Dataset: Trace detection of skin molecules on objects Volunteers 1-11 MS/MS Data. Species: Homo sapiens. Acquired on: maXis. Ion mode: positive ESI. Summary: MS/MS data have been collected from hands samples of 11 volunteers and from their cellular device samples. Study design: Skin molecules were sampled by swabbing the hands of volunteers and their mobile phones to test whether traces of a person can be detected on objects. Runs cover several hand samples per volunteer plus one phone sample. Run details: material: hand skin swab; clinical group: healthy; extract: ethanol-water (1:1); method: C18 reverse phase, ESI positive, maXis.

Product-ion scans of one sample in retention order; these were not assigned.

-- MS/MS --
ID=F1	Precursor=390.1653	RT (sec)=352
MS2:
97.102(213)
142.122(247)
160.138(452)
161.144(205)
242.981(247)
243.166(213)
261.176(569)
269.246(862)
270.250(448)
287.189(268)
331.217(213)
367.148(611)
385.161(607)
388.341(1000)

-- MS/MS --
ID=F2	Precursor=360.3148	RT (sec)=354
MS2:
167.078(408)
178.141(648)
217.048(368)
226.217(920)
279.197(360)
285.261(336)
296.297(392)
297.298(1000)
298.299(352)
326.150(360)
357.185(360)
358.262(376)
358.338(512)
360.315(584)

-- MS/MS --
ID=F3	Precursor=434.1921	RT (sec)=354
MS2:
225.154(449)
241.145(248)
243.163(175)
261.175(289)
287.189(496)
331.215(656)
393.164(1000)
394.163(708)
395.159(236)
411.173(720)
412.175(268)
413.173(213)
429.182(300)
432.284(178)

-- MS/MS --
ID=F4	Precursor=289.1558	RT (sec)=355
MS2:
107.968(325)
163.865(138)
211.147(342)
220.927(203)
287.169(130)
289.157(1000)

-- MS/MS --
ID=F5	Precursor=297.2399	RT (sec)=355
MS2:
104.998(291)
139.150(369)
183.144(388)
191.170(340)
219.219(291)
221.001(291)
230.286(398)
253.231(340)
257.248(311)
263.919(350)
268.299(476)
272.883(301)
281.238(447)
297.242(1000)

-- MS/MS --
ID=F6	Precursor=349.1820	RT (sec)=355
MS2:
147.080(772)
211.190(1000)
266.277(754)
285.214(421)
289.153(561)
290.166(684)
306.228(947)
322.911(544)
326.078(667)
332.263(456)
333.221(824)
337.230(842)
347.108(667)
347.171(772)

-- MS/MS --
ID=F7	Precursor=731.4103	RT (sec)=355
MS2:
273.218(133)
297.139(112)
297.239(1000)
298.253(138)
341.172(133)
363.330(120)
377.197(722)
378.201(208)
395.195(118)
399.183(361)
571.431(112)
597.776(109)
710.893(114)
728.441(149)

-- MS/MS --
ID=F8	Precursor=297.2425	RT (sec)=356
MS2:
125.093(862)
131.083(1000)
139.120(758)
142.858(638)
176.942(655)
225.261(827)
255.252(621)

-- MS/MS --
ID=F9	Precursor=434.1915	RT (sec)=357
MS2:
225.156(290)
241.146(321)
261.170(191)
287.187(264)
297.240(203)
313.201(399)
331.214(323)
375.255(234)
393.158(776)
393.664(193)
394.163(269)
411.171(1000)
412.172(243)
429.192(189)

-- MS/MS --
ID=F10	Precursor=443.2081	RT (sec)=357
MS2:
142.938(94)
180.895(46)
228.079(48)
235.107(59)
270.172(77)
289.117(47)
331.767(48)
338.224(54)
361.237(46)
363.242(63)
364.267(57)
393.727(51)
401.105(45)
443.204(1000)

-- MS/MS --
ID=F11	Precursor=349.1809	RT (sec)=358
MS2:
127.150(258)
138.134(311)
175.092(210)
238.249(258)
284.151(287)
289.151(245)
331.234(240)
333.272(144)
347.119(198)
349.179(1000)

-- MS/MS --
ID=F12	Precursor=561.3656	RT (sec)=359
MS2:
89.068(70)
146.124(67)
270.169(75)
289.182(74)
324.250(69)
338.236(87)
338.267(82)
361.180(97)
415.156(72)
417.237(67)
434.342(84)
438.188(67)
499.319(79)
561.362(1000)

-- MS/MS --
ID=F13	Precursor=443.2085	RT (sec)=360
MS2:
90.066(20)
142.938(63)
164.941(17)
195.065(21)
210.073(17)
239.143(17)
267.152(20)
339.392(22)
358.219(18)
363.237(21)
363.310(56)
364.315(36)
388.664(17)
443.205(1000)

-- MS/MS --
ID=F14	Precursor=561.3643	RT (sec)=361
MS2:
173.834(41)
222.153(35)
228.199(32)
235.137(32)
250.190(41)
279.240(43)
331.680(45)
338.257(44)
361.185(70)
457.327(36)
504.988(43)
544.068(34)
559.350(41)
561.361(1000)

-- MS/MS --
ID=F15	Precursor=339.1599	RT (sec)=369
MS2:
114.089(305)
142.938(817)
160.948(267)
212.806(53)
294.226(374)
299.183(260)
330.410(214)
337.190(260)
337.220(321)
337.336(359)
339.159(1000)

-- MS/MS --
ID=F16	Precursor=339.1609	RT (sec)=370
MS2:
142.941(304)
160.952(249)
223.177(160)
227.092(38)
294.294(139)
299.159(114)
335.210(89)
335.676(68)
337.112(143)
337.186(118)
337.332(114)
339.156(1000)

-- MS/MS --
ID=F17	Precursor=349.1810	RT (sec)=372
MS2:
96.088(28)
104.868(73)
120.929(95)
285.214(81)
327.006(130)
327.218(109)
328.154(92)
331.234(118)
347.175(73)
347.264(97)
347.657(90)
349.178(1000)

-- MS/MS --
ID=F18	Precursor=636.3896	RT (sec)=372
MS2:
215.087(63)
284.332(61)
285.337(72)
298.303(54)
339.156(163)
349.181(57)
365.136(1000)
366.141(305)
367.136(116)
534.098(59)
539.406(54)
540.423(60)
605.362(86)
633.330(55)

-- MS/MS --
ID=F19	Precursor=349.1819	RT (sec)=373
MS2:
111.121(92)
140.149(67)
268.237(55)
274.294(20)
287.220(37)
307.228(57)
309.144(92)
321.726(67)
327.859(67)
328.078(32)
349.179(1000)

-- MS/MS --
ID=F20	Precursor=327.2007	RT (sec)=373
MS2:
100.078(586)
130.976(86)
219.142(471)
246.276(86)
252.235(814)
268.271(614)
307.196(400)
309.295(500)
311.337(200)
327.196(1000)

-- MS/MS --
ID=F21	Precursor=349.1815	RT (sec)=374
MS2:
97.102(209)
109.097(70)
111.117(117)
121.099(79)
253.219(103)
254.242(144)
335.290(101)
347.263(101)
349.179(1000)

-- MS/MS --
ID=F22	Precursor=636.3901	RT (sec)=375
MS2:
133.085(43)
259.165(43)
332.691(43)
339.157(45)
359.153(44)
365.136(1000)
365.185(48)
366.134(271)
367.132(46)
369.157(45)
539.440(56)
561.394(106)
588.037(47)
621.359(44)

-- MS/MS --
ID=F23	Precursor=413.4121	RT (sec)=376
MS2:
133.106(177)
136.926(177)
282.995(194)
297.270(274)
324.327(1000)
325.330(501)
349.175(171)
351.143(177)
370.163(197)
371.147(184)
382.292(237)
392.221(171)
392.993(171)
413.406(672)

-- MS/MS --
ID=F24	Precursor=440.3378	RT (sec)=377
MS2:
169.203(64)
201.158(87)
222.180(78)
227.209(66)
227.248(84)
281.912(76)
327.189(63)
361.195(85)
379.180(107)
402.198(64)
406.192(82)
433.438(88)
438.692(91)
440.334(1000)

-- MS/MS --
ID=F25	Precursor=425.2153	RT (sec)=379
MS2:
149.030(90)
199.003(102)
269.176(98)
309.278(1000)
315.221(117)
327.182(113)
343.164(324)
361.172(476)
361.902(97)
363.172(109)
379.182(860)
380.195(163)
381.176(159)
397.194(189)

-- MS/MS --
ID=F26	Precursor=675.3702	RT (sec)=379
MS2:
83.088(122)
187.187(105)
344.165(115)
349.175(1000)
350.181(193)
365.061(117)
365.135(665)
366.141(225)
465.942(122)
549.313(112)
563.990(142)
653.362(105)
673.428(117)
675.366(542)

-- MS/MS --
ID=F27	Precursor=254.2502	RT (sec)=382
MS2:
127.038(116)
161.129(60)
167.148(126)
231.032(139)
235.202(119)
236.212(99)
254.248(1000)

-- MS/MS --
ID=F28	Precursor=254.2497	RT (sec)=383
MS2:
113.061(171)
146.868(100)
163.036(71)
187.011(144)
211.928(144)
217.207(129)
231.066(150)
254.246(1000)

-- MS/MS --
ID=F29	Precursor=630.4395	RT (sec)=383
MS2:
188.133(71)
195.165(53)
297.294(50)
298.351(66)
322.301(69)
327.197(207)
328.197(47)
349.180(70)
352.283(1000)
353.284(319)
354.299(92)
355.110(60)
585.711(49)
627.409(54)

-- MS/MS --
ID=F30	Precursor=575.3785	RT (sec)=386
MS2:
221.164(122)
349.193(117)
351.304(114)
352.285(204)
535.856(117)
538.358(132)
541.256(137)
541.293(152)
556.342(137)
559.198(129)
573.351(114)
573.400(119)
573.692(137)
575.374(1000)

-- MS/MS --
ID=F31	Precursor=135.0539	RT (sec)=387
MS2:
123.541(303)
129.774(90)
135.051(1000)

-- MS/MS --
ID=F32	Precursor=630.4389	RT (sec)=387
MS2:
205.087(65)
216.843(60)
224.129(71)
244.146(67)
315.174(69)
327.196(253)
329.191(67)
337.358(84)
349.249(69)
352.281(1000)
353.285(264)
353.355(67)
477.732(60)
628.904(67)

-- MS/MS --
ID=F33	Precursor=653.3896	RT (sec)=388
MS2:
177.109(84)
327.251(96)
328.241(81)
328.360(92)
344.161(88)
349.177(1000)
350.179(117)
352.282(171)
353.286(163)
497.255(84)
541.769(104)
549.141(86)
650.762(81)
651.833(96)

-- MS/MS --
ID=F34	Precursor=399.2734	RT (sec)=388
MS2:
93.055(124)
107.087(129)
119.084(132)
124.084(155)
235.993(119)
296.292(121)
343.166(127)
357.144(103)
358.239(171)
359.222(116)
379.199(129)
397.178(372)
397.327(106)
399.272(1000)

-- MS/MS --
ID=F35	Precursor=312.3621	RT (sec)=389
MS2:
85.104(176)
119.081(150)
153.127(90)
172.202(154)
194.884(142)
201.100(120)
255.252(154)
257.146(172)
278.039(112)
293.258(198)
309.684(198)
310.307(154)
310.346(397)
312.363(1000)

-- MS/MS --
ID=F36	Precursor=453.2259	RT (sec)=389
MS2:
87.040(288)
114.104(313)
129.048(301)
330.183(276)
375.463(331)
402.759(313)
417.677(276)
429.152(307)
432.719(307)
437.220(301)
438.664(344)
450.730(282)
451.361(301)
453.227(1000)

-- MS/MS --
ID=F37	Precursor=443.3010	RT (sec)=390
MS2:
124.077(43)
160.135(45)
297.017(43)
305.088(57)
309.284(43)
343.171(44)
375.171(45)
379.180(44)
440.219(49)
440.335(72)
440.691(50)
441.339(113)
441.762(95)
443.297(1000)

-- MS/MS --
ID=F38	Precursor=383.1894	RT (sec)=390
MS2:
83.081(530)
111.115(554)
142.939(614)
204.942(554)
226.227(723)
304.317(530)
324.320(1000)
324.358(602)
325.331(915)
338.343(542)
352.282(530)
359.229(928)
380.184(626)
381.348(566)

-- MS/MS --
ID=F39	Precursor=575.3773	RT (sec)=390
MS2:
106.063(246)
133.085(322)
190.989(304)
193.117(246)
207.072(246)
243.153(246)
283.253(275)
309.194(275)
349.124(246)
352.215(310)
352.278(240)
451.203(257)
573.371(479)
575.380(1000)

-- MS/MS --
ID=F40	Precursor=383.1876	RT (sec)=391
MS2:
77.965(56)
140.965(44)
142.115(60)
142.940(59)
241.076(60)
321.320(50)
339.346(45)
341.206(44)
359.225(47)
359.327(46)
368.833(45)
379.176(60)
380.183(97)
383.186(1000)

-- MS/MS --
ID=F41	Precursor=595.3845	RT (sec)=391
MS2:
99.122(84)
166.093(95)
169.082(117)
171.102(84)
243.128(94)
331.177(81)
337.117(83)
359.286(81)
365.165(97)
416.284(99)
483.273(84)
523.283(84)
563.340(88)
595.382(1000)

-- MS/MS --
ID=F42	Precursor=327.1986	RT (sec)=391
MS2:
183.101(387)
184.208(592)
186.220(648)
188.201(331)
235.855(331)
254.226(331)
254.250(1000)
282.236(395)
286.280(324)
320.778(352)
321.224(387)
325.241(430)
325.332(317)
327.196(352)

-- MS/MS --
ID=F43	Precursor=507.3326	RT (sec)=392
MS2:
177.114(98)
215.084(102)
227.173(117)
238.971(90)
263.132(205)
342.205(90)
430.318(90)
461.177(98)
468.320(109)
473.746(130)
485.957(151)
504.247(98)
504.421(98)
507.330(1000)

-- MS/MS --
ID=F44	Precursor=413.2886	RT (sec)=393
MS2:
132.099(185)
152.102(87)
164.145(99)
214.116(97)
244.226(105)
301.139(119)
320.062(107)
323.222(89)
348.154(93)
367.375(91)
377.327(117)
410.317(139)
411.327(200)
413.284(1000)

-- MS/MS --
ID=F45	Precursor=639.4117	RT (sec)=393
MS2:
207.830(76)
240.243(74)
349.187(72)
354.214(133)
359.270(78)
383.184(133)
384.195(76)
396.066(72)
480.217(88)
558.384(112)
571.102(78)
589.065(78)
593.354(82)
639.406(1000)

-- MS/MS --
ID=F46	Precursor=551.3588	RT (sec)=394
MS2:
90.978(85)
161.101(83)
188.985(82)
200.099(83)
228.127(80)
250.901(90)
377.148(80)
429.237(96)
446.298(87)
473.161(85)
489.206(85)
545.362(88)
548.693(112)
551.351(1000)

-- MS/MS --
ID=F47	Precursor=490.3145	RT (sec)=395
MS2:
117.091(75)
133.088(127)
177.116(148)
199.121(129)
210.128(75)
232.125(77)
308.037(76)
315.217(65)
319.280(72)
465.655(70)
466.260(77)
487.354(89)
487.831(68)
490.313(1000)

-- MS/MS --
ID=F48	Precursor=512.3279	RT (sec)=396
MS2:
177.116(97)
188.100(107)
210.114(109)
248.999(94)
280.172(92)
281.195(90)
285.157(92)
303.145(116)
390.160(149)
393.210(90)
488.275(99)
495.354(86)
509.849(94)
512.322(1000)

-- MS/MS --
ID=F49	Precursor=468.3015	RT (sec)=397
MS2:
133.085(154)
144.076(59)
159.066(73)
199.088(50)
254.146(65)
341.275(54)
343.149(58)
343.174(125)
379.172(83)
457.281(54)
457.834(52)
465.149(56)
465.813(58)
468.299(1000)

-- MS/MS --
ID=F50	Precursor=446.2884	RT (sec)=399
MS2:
111.115(67)
202.965(64)
211.083(84)
259.191(71)
267.222(72)
274.106(58)
340.218(65)
347.149(60)
367.185(71)
369.881(60)
382.199(68)
443.322(70)
443.771(78)
446.284(1000)

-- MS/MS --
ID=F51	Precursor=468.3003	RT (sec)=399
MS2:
133.087(217)
151.091(104)
155.095(114)
177.118(98)
210.226(106)
256.238(94)
298.176(121)
373.216(100)
383.184(133)
384.180(129)
433.195(94)
457.310(143)
465.767(108)
468.299(1000)

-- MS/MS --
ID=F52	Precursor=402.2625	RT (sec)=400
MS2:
99.114(97)
188.100(121)
213.154(102)
253.108(100)
281.250(318)
307.169(104)
336.730(95)
341.951(119)
361.196(97)
361.230(102)
368.184(106)
399.733(129)
400.266(119)
402.261(1000)

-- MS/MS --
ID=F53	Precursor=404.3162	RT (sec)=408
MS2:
133.084(22)
169.196(25)
203.067(29)
217.122(26)
226.218(22)
267.173(34)
287.190(24)
325.175(30)
325.270(330)
326.275(40)
387.850(25)
393.858(26)
399.339(34)
404.315(1000)

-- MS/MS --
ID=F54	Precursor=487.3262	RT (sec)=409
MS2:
151.096(82)
186.128(97)
276.162(95)
305.043(84)
314.198(82)
341.242(90)
351.282(87)
389.112(85)
421.186(120)
429.326(133)
430.269(84)
436.189(95)
439.201(130)
487.327(1000)

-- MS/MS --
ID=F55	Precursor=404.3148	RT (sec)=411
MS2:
89.066(35)
110.853(34)
113.147(39)
133.088(129)
239.149(65)
246.145(36)
325.273(295)
326.272(43)
358.788(40)
364.211(38)
384.328(44)
395.240(36)
397.735(35)
404.314(1000)

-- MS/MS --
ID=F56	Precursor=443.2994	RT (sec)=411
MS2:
142.939(153)
277.108(159)
288.921(156)
312.785(159)
315.213(150)
331.215(156)
334.177(206)
351.204(165)
403.252(153)
415.022(178)
421.186(187)
423.224(162)
441.375(178)
443.300(1000)

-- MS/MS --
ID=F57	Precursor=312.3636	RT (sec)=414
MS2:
104.069(65)
109.097(81)
124.152(61)
134.111(68)
139.968(34)
171.113(70)
185.031(44)
226.260(46)
247.164(51)
253.147(59)
254.246(68)
271.115(42)
273.179(53)
312.362(1000)

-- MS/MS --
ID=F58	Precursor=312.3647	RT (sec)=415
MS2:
93.071(84)
108.943(30)
139.827(83)
182.074(69)
186.817(56)
213.172(79)
253.212(73)
265.839(42)
271.262(57)
283.755(76)
295.260(61)
312.364(1000)

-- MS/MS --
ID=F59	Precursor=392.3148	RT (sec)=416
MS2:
166.003(142)
282.216(142)
286.149(142)
322.272(142)
329.254(213)
350.176(130)
354.278(95)
364.142(146)
388.711(71)
388.825(24)
392.309(1000)

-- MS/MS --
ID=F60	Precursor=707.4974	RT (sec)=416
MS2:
131.069(89)
199.127(92)
225.118(78)
259.098(118)
322.265(80)
393.325(82)
404.310(241)
405.320(94)
406.326(143)
427.221(107)
429.155(87)
703.915(84)
704.491(109)
707.487(1000)

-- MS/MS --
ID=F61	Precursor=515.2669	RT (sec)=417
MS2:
89.055(128)
97.965(95)
124.083(148)
133.090(101)
164.074(93)
177.109(107)
272.091(91)
304.233(107)
411.316(146)
420.326(101)
436.365(158)
507.879(115)
512.763(97)
515.260(1000)

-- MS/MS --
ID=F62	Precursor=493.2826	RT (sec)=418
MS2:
101.056(90)
197.081(85)
206.123(85)
317.286(85)
358.299(94)
367.191(108)
371.447(113)
389.218(108)
411.945(90)
413.323(1000)
414.330(539)
421.249(76)
427.205(122)
466.222(74)

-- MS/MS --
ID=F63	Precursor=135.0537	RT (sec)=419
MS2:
81.988(22)
84.009(115)
95.073(85)
107.048(111)
115.962(141)
117.960(148)
135.053(1000)

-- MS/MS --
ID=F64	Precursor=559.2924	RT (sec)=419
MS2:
139.017(77)
143.111(86)
233.078(77)
236.164(99)
313.821(97)
356.912(77)
391.285(100)
409.214(79)
439.336(97)
479.389(84)
482.261(79)
494.382(77)
555.326(109)
559.290(1000)

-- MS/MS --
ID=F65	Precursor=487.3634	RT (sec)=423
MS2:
185.147(86)
204.888(84)
335.229(101)
348.285(97)
359.264(105)
397.090(107)
421.186(163)
423.195(93)
427.300(99)
440.395(93)
460.366(93)
478.159(86)
485.358(95)
487.362(1000)

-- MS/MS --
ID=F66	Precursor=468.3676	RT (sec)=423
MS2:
177.109(67)
195.123(91)
240.876(72)
284.275(67)
311.296(68)
326.316(77)
358.156(77)
369.289(77)
385.285(78)
391.348(130)
413.113(87)
413.833(68)
453.386(95)
468.366(1000)

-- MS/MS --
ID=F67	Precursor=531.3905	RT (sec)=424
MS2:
205.016(36)
267.212(31)
314.335(38)
316.249(36)
336.209(46)
476.729(33)
483.120(34)
514.264(32)
516.219(39)
528.387(50)
528.725(47)
529.146(40)
529.369(239)
531.385(1000)

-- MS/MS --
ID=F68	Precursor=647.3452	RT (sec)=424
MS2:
226.954(152)
268.163(115)
309.141(101)
380.318(245)
515.247(109)
527.388(237)
528.387(125)
567.453(175)
626.971(128)
644.124(123)
644.163(121)
644.239(103)
644.400(109)
647.340(1000)

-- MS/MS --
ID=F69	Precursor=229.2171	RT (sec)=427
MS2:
86.103(55)
90.062(186)
90.976(169)
95.083(161)
103.078(250)
115.085(186)
135.116(127)
145.929(169)
163.941(114)
191.170(144)
193.161(186)
211.167(165)
227.251(102)
229.219(1000)

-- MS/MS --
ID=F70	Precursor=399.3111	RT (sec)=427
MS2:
107.073(69)
115.083(53)
275.092(53)
301.130(42)
305.209(49)
315.327(44)
336.997(55)
350.247(56)
357.896(53)
374.431(40)
376.200(56)
397.187(104)
397.313(50)
399.310(1000)

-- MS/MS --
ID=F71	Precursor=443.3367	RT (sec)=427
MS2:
127.148(53)
174.985(74)
307.280(57)
312.300(63)
339.136(55)
348.303(57)
363.194(53)
370.941(57)
379.381(55)
394.031(62)
395.952(55)
403.236(54)
441.310(55)
443.334(1000)

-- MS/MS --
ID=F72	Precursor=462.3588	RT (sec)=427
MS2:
133.083(71)
135.055(102)
140.069(89)
183.201(71)
193.075(73)
223.070(83)
283.169(81)
309.729(75)
349.294(77)
443.057(83)
460.280(87)
460.313(102)
460.799(79)
462.352(1000)

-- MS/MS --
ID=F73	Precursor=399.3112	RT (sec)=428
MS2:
100.122(68)
107.075(77)
142.936(48)
229.087(45)
253.992(57)
290.248(53)
296.300(66)
317.272(48)
360.134(53)
376.404(64)
397.187(181)
397.298(77)
397.370(44)
399.308(1000)

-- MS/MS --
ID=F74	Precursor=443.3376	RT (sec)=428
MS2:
129.062(133)
154.939(101)
177.117(92)
248.146(115)
264.951(105)
283.266(148)
299.258(99)
306.275(158)
358.686(123)
393.289(94)
396.293(99)
441.227(119)
441.684(109)
443.333(1000)

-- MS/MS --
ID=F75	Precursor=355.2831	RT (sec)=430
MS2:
77.112(55)
103.083(64)
113.079(64)
117.078(73)
120.100(98)
267.168(59)
282.279(1000)
288.921(102)
332.159(68)
332.296(71)
332.358(58)
341.165(61)
353.150(74)
355.283(501)

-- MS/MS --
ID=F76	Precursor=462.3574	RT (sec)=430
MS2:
107.964(83)
133.081(102)
200.116(101)
207.203(102)
229.222(101)
271.266(85)
300.065(106)
332.144(97)
348.318(125)
350.317(83)
381.325(99)
458.290(104)
460.297(87)
462.355(1000)

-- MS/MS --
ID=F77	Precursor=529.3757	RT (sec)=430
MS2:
91.057(111)
230.057(109)
313.207(111)
329.196(164)
330.192(109)
398.879(111)
441.058(109)
526.343(1000)
526.838(349)
527.345(258)
527.389(170)
527.701(103)
527.856(221)
529.369(842)

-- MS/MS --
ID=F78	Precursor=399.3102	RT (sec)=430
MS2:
85.100(60)
142.937(67)
159.965(60)
161.129(68)
227.182(63)
282.277(62)
308.191(65)
312.254(77)
317.286(68)
360.667(89)
395.292(95)
397.205(67)
397.285(82)
399.308(1000)

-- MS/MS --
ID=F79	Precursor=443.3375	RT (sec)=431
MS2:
254.249(80)
306.275(65)
311.183(67)
339.107(104)
352.358(78)
355.968(77)
387.172(65)
391.709(72)
415.209(69)
427.308(70)
437.257(72)
441.223(137)
441.318(240)
443.333(1000)

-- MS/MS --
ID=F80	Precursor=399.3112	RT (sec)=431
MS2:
149.025(125)
181.225(131)
212.206(102)
237.946(148)
252.059(105)
350.228(148)
351.152(128)
354.855(116)
357.148(111)
365.305(134)
386.421(136)
397.228(142)
397.287(168)
399.308(1000)

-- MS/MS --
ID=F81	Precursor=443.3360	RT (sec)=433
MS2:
95.089(165)
142.944(122)
174.018(122)
282.955(114)
287.075(119)
292.162(119)
306.282(119)
310.184(119)
333.316(114)
399.697(129)
407.055(132)
441.220(370)
441.316(182)
443.334(1000)

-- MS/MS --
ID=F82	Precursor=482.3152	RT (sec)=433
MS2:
89.061(76)
286.243(78)
299.194(81)
303.797(63)
331.220(87)
338.218(60)
344.158(65)
387.192(62)
463.281(68)
464.351(63)
475.774(63)
479.316(73)
480.806(67)
482.314(1000)

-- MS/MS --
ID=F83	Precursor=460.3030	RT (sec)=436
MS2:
121.065(61)
127.148(68)
188.103(64)
199.120(77)
243.140(70)
264.201(80)
297.087(64)
305.210(60)
326.302(78)
354.241(61)
362.221(64)
441.313(65)
458.318(65)
460.300(1000)

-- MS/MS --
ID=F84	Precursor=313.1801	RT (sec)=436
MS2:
135.046(119)
147.044(51)
161.102(125)
161.142(79)
161.182(60)
162.095(82)
201.053(69)
219.213(52)
239.239(57)
243.851(60)
275.240(56)
311.164(148)
311.244(60)
313.177(1000)

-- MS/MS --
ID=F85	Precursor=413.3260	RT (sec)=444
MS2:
121.038(187)
122.100(82)
123.117(108)
166.994(82)
267.265(82)
271.056(82)
282.279(932)
299.189(143)
353.265(101)
353.321(95)
373.262(97)
411.154(117)
411.224(214)
413.324(1000)

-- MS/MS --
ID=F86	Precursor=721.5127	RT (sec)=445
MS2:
87.929(28)
199.169(29)
309.299(27)
363.934(23)
386.265(23)
429.255(23)
430.913(28)
454.869(26)
479.064(22)
490.775(23)
628.082(24)
676.078(33)
709.182(39)
721.509(1000)

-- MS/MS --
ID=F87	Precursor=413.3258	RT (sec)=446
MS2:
121.036(30)
132.105(18)
142.934(17)
225.781(18)
230.866(17)
235.023(16)
282.280(141)
299.190(33)
320.935(18)
393.152(16)
411.053(17)
411.218(20)
411.352(17)
413.324(1000)

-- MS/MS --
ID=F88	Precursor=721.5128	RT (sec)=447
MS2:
102.068(103)
193.114(115)
221.131(101)
309.267(89)
335.873(105)
339.253(97)
384.199(105)
427.250(113)
697.724(107)
699.916(99)
717.835(93)
718.747(117)
719.429(165)
721.512(1000)

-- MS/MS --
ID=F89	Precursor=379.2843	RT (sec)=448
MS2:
90.980(125)
120.075(247)
217.089(186)
232.074(182)
250.087(274)
250.939(152)
251.093(125)
254.248(137)
266.124(221)
339.216(125)
348.213(152)
349.792(202)
377.276(194)
379.281(1000)

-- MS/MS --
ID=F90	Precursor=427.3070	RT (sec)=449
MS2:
91.984(51)
135.056(42)
171.139(47)
253.241(43)
336.321(42)
384.192(51)
385.200(152)
424.746(46)
425.115(42)
425.285(1000)

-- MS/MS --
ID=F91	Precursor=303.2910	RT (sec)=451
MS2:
89.057(324)
107.074(1000)
111.124(304)
111.896(54)
113.061(263)
125.080(304)
126.962(128)
197.226(250)
212.852(149)
234.912(331)
240.231(351)
259.239(155)
275.102(297)
301.213(108)
